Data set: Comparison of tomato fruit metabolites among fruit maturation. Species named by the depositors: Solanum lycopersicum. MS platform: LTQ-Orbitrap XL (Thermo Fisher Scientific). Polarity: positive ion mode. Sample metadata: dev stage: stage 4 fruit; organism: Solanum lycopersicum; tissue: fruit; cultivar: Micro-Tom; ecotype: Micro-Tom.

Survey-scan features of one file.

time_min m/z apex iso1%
0.20 327.347 4.1e4 -
0.37 198.846 4.3e4 -
0.40 235.176 4.5e4 -
0.66 171.066 2.4e5 -
0.68 577.676 6.0e4 -
0.70 337.969 3.5e5 23
0.70 216.951 3.5e5 -
0.70 398.906 3.5e5 -
0.70 410.923 3.0e5 -
0.70 353.947 3.0e5 -
0.70 270.945 2.8e5 -
0.70 269.949 2.7e5 -
0.70 160.181 2.5e5 -
0.70 329.005 1.8e5 -
0.70 129.139 1.6e5 -
0.70 102.970 1.6e5 -
0.70 257.977 1.6e5 -
0.70 310.975 1.5e5 -
0.70 327.332 1.4e5 -
0.70 254.942 1.3e5 -
0.70 130.522 1.2e5 -
0.70 577.796 1.1e5 -
0.70 142.071 1.0e5 -
0.70 119.014 1.0e5 -
0.70 255.944 8.5e4 -
0.70 100.024 5.3e4 -
0.70 309.988 5.1e4 -
0.70 577.764 3.9e4 -
0.72 201.974 3.5e5 -
0.72 216.072 3.5e5 -
0.72 184.960 3.4e5 -
0.72 143.997 3.4e5 -
0.72 255.939 3.4e5 29
0.72 218.984 3.0e5 -
0.72 183.963 2.9e5 -
0.72 130.965 2.5e5 -
0.72 182.985 2.4e5 -
0.72 130.043 2.1e5 -
0.72 124.041 2.0e5 -
0.72 211.093 1.9e5 -
